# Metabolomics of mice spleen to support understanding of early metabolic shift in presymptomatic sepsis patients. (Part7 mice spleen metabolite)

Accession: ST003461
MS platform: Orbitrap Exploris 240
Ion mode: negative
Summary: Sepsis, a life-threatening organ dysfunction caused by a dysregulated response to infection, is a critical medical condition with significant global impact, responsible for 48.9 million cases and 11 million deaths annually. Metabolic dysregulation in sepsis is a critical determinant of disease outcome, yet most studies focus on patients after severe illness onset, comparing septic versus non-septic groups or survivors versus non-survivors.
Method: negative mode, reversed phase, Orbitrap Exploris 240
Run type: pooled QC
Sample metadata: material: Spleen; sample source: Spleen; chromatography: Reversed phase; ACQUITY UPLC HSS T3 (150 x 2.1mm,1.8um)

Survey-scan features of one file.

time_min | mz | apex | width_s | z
1.14 | 180.813 | 6.9e4 | 3 | -
1.15 | 246.146 | 4.1e5 | 4 | -
1.15 | 242.115 | 2.5e5 | 3 | -
1.15 | 111.009 | 2.3e5 | 5 | -
1.15 | 221.926 | 1.6e5 | 4 | -
1.15 | 96.960 | 1.6e5 | 7 | -
1.15 | 272.958 | 1.3e5 | 3 | -
1.15 | 133.014 | 1.2e5 | 5 | -
1.15 | 267.072 | 1.1e5 | 3 | -
1.15 | 85.947 | 8.9e4 | 5 | -
1.15 | 158.931 | 8.9e4 | 8 | -
1.15 | 239.034 | 7.1e4 | 3 | -
1.15 | 269.089 | 6.7e4 | 6 | -
1.15 | 85.029 | 6.6e4 | 3 | -
1.16 | 233.930 | 4.4e5 | 8 | -
1.16 | 186.934 | 4.3e5 | 7 | -
1.16 | 189.940 | 4.2e5 | 4 | -
1.16 | 141.936 | 3.8e5 | 5 | -
1.16 | 129.936 | 2.6e5 | 7 | -
1.16 | 142.944 | 2.5e5 | 5 | -
1.16 | 366.109 | 2.3e5 | 3 | -
1.16 | 181.029 | 2.1e5 | 3 | -
1.16 | 343.093 | 1.9e5 | 3 | -
1.16 | 300.049 | 1.9e5 | 3 | -
1.16 | 177.913 | 1.6e5 | 5 | -
1.16 | 203.937 | 9.8e4 | 3 | -
1.16 | 168.981 | 7.9e4 | 2 | -
1.16 | 108.012 | 7.1e4 | 3 | -
1.16 | 179.910 | 5.8e4 | 5 | -
1.16 | 159.947 | 5.7e4 | 5 | -
1.16 | 142.937 | 5.7e4 | 4 | -
1.16 | 223.923 | 5.6e4 | 3 | -
1.17 | 245.089 | 2.4e5 | 2 | -
1.17 | 166.018 | 2.0e5 | 2 | -
1.17 | 211.084 | 1.8e5 | 3 | -
1.17 | 299.919 | 1.1e5 | 3 | -
1.17 | 274.974 | 8.8e4 | 3 | -
1.17 | 200.068 | 6.8e4 | 3 | -
1.18 | 127.051 | 3.2e5 | 4 | -
1.18 | 248.108 | 1.9e5 | 3 | -
1.18 | 285.990 | 1.4e5 | 3 | -
1.18 | 238.050 | 9.6e4 | 4 | -
1.18 | 260.137 | 9.4e4 | 3 | -
1.18 | 248.922 | 7.1e4 | 3 | -
1.19 | 258.979 | 4.6e5 | 3 | -
1.19 | 101.072 | 2.6e5 | 3 | -
1.19 | 316.001 | 2.2e5 | 3 | -
1.19 | 113.072 | 1.7e5 | 2 | -
1.19 | 103.004 | 1.2e5 | 4 | -
1.19 | 176.070 | 1.1e5 | 2 | -
1.19 | 217.976 | 7.0e4 | 3 | -
1.20 | 255.110 | 4.2e5 | 3 | -
1.20 | 355.136 | 2.4e5 | 2 | -
1.20 | 156.078 | 2.3e5 | 3 | -
1.20 | 184.073 | 2.2e5 | 3 | -
1.20 | 124.991 | 2.2e5 | 3 | -
1.20 | 298.115 | 1.9e5 | 2 | -
1.20 | 163.025 | 1.6e5 | 4 | -
1.20 | 174.102 | 8.0e4 | 3 | -
1.20 | 273.029 | 6.5e4 | 3 | -
1.20 | 118.993 | 6.1e4 | 21 | -
1.22 | 151.077 | 4.5e5 | 3 | -
1.22 | 403.149 | 3.9e5 | 2 | -
1.22 | 282.121 | 1.9e5 | 3 | -
1.22 | 181.072 | 1.5e5 | 5 | -
1.22 | 154.015 | 1.1e5 | 4 | -
1.22 | 147.043 | 9.5e4 | 3 | -
1.22 | 251.079 | 7.6e4 | 3 | -
1.22 | 330.179 | 6.6e4 | 3 | -
1.23 | 286.974 | 4.5e5 | 3 | 1
1.23 | 245.971 | 2.6e5 | 3 | -
1.23 | 363.122 | 2.2e5 | 3 | -
1.23 | 347.018 | 2.1e5 | 3 | -
1.23 | 383.100 | 2.1e5 | 3 | -
1.23 | 253.050 | 1.7e5 | 3 | -
1.23 | 161.046 | 1.6e5 | 6 | -
1.23 | 152.996 | 1.5e5 | 3 | -
1.23 | 113.024 | 1.2e5 | 8 | -
1.23 | 369.122 | 1.1e5 | 3 | -
1.23 | 322.083 | 7.9e4 | 2 | -
1.23 | 253.979 | 7.6e4 | 3 | -
1.23 | 315.081 | 5.6e4 | 3 | -
1.24 | 224.803 | 4.5e5 | 3 | -
1.24 | 323.079 | 3.4e5 | 3 | -
1.24 | 259.105 | 3.3e5 | 6 | 1
1.24 | 217.048 | 2.9e5 | 4 | -
1.24 | 226.801 | 2.9e5 | 3 | -
1.24 | 268.105 | 1.4e5 | 3 | -
1.24 | 306.968 | 1.3e5 | 2 | -
1.24 | 346.010 | 1.2e5 | 3 | -
1.24 | 228.799 | 7.2e4 | 3 | -
1.25 | 260.136 | 4.7e5 | 3 | -
1.25 | 235.942 | 1.3e5 | 4 | -
1.25 | 362.875 | 8.9e4 | 27 | 1
1.25 | 445.168 | 6.5e4 | 2 | -
1.26 | 275.054 | 2.6e5 | 3 | -
1.26 | 283.105 | 2.1e5 | 3 | 1
1.26 | 427.127 | 1.5e5 | 3 | -
1.26 | 239.077 | 1.2e5 | 3 | -
1.26 | 288.132 | 9.8e4 | 3 | -
1.26 | 353.070 | 9.6e4 | 4 | -
1.26 | 277.051 | 9.3e4 | 3 | -
1.26 | 209.908 | 7.6e4 | 3 | -
1.26 | 339.110 | 6.9e4 | 3 | -
1.26 | 336.979 | 6.1e4 | 2 | -
1.27 | 120.012 | 4.1e5 | 3 | -
1.27 | 247.041 | 3.7e5 | 3 | 1
1.27 | 194.103 | 3.4e5 | 3 | -
1.27 | 397.116 | 3.1e5 | 3 | 1
1.27 | 119.035 | 2.8e5 | 5 | -
1.27 | 101.024 | 1.7e5 | 7 | -
1.27 | 300.076 | 1.6e5 | 3 | -
1.27 | 287.148 | 1.5e5 | 3 | -
1.27 | 88.040 | 1.5e5 | 3 | -
1.27 | 159.078 | 1.2e5 | 2 | -
1.27 | 415.157 | 1.0e5 | 3 | -
1.27 | 385.147 | 9.6e4 | 5 | -
1.27 | 396.119 | 8.8e4 | 3 | -
1.27 | 256.050 | 7.4e4 | 3 | -
1.27 | 185.057 | 7.1e4 | 3 | -
1.27 | 143.035 | 5.5e4 | 6 | -
1.28 | 308.099 | 3.9e5 | 3 | 1
1.28 | 230.126 | 3.7e5 | 3 | 1
1.28 | 155.874 | 2.3e5 | 3 | -
1.28 | 71.014 | 1.3e5 | 7 | -
1.29 | 303.921 | 4.0e5 | 3 | 1
1.29 | 267.945 | 3.7e5 | 3 | -
1.29 | 350.071 | 1.9e5 | 3 | 1
1.29 | 157.872 | 1.7e5 | 4 | -
1.29 | 244.877 | 1.6e5 | 3 | -
1.29 | 269.942 | 1.0e5 | 3 | -
1.29 | 297.955 | 9.4e4 | 3 | -
1.29 | 246.874 | 8.9e4 | 4 | -
1.29 | 157.845 | 8.3e4 | 4 | -
1.29 | 234.056 | 8.0e4 | 3 | -
1.29 | 277.973 | 7.8e4 | 4 | -
1.29 | 174.089 | 7.6e4 | 3 | -
1.29 | 116.035 | 7.3e4 | 3 | -
1.29 | 164.039 | 6.6e4 | 3 | -
1.29 | 159.842 | 6.2e4 | 3 | -
1.30 | 272.054 | 3.5e5 | 3 | 1
1.30 | 164.836 | 2.6e5 | 4 | -
1.30 | 333.932 | 2.2e5 | 3 | -
1.30 | 215.869 | 2.2e5 | 4 | -
1.30 | 125.873 | 2.0e5 | 3 | -
1.30 | 197.808 | 1.9e5 | 3 | -
1.30 | 195.811 | 1.6e5 | 3 | -
1.30 | 217.866 | 1.5e5 | 3 | -
1.30 | 335.929 | 1.4e5 | 3 | -
1.30 | 205.840 | 1.3e5 | 3 | -
1.30 | 127.870 | 1.3e5 | 4 | -
1.30 | 236.078 | 1.3e5 | 3 | -
1.30 | 207.837 | 1.2e5 | 3 | -
1.30 | 329.948 | 1.1e5 | 3 | -
1.30 | 293.013 | 9.8e4 | 3 | -
1.30 | 219.846 | 9.7e4 | 3 | -
1.30 | 293.971 | 9.0e4 | 4 | -
1.30 | 214.997 | 9.0e4 | 3 | -
1.30 | 255.822 | 8.5e4 | 9 | -
1.30 | 137.899 | 8.2e4 | 3 | -
1.30 | 331.946 | 7.7e4 | 4 | -
1.30 | 199.805 | 7.1e4 | 3 | -
1.30 | 339.898 | 7.1e4 | 3 | -
1.30 | 275.002 | 7.0e4 | 3 | -
1.30 | 185.845 | 6.7e4 | 3 | -
1.30 | 341.895 | 6.7e4 | 3 | -
1.30 | 299.073 | 6.4e4 | 3 | -
1.30 | 170.871 | 5.8e4 | 3 | -
1.31 | 202.084 | 2.8e5 | 3 | -
1.31 | 237.934 | 1.7e5 | 3 | -
1.31 | 207.045 | 1.3e5 | 3 | -
1.31 | 257.819 | 9.2e4 | 10 | -
1.31 | 221.843 | 7.8e4 | 3 | -
1.31 | 82.954 | 6.9e4 | 3 | -
1.31 | 239.931 | 6.0e4 | 2 | -
1.31 | 212.024 | 5.7e4 | 3 | -
1.33 | 257.072 | 3.3e5 | 3 | 1
1.33 | 275.908 | 2.6e5 | 5 | -
1.33 | 110.985 | 1.4e5 | 3 | -
1.33 | 149.046 | 9.2e4 | 4 | -
1.33 | 247.963 | 8.3e4 | 5 | -
1.33 | 344.948 | 8.0e4 | 4 | -
1.33 | 308.971 | 5.7e4 | 4 | -
1.34 | 396.163 | 3.6e5 | 2 | -
1.34 | 366.152 | 2.3e5 | 3 | -
1.34 | 220.083 | 2.2e5 | 4 | 1
1.34 | 266.088 | 1.6e5 | 3 | -
1.34 | 299.938 | 1.4e5 | 3 | -
1.34 | 301.935 | 9.7e4 | 3 | -
1.34 | 271.924 | 7.4e4 | 3 | -
1.34 | 152.996 | 7.3e4 | 2 | -
1.34 | 316.025 | 7.0e4 | 5 | -
1.34 | 347.995 | 6.9e4 | 3 | -
1.35 | 152.002 | 4.3e5 | 3 | -
1.35 | 311.884 | 3.4e5 | 3 | -
1.35 | 422.107 | 1.5e5 | 3 | -
1.35 | 110.976 | 1.4e5 | 3 | -
1.35 | 274.919 | 1.3e5 | 3 | -
1.35 | 269.927 | 1.3e5 | 4 | -
1.35 | 263.961 | 1.2e5 | 4 | -
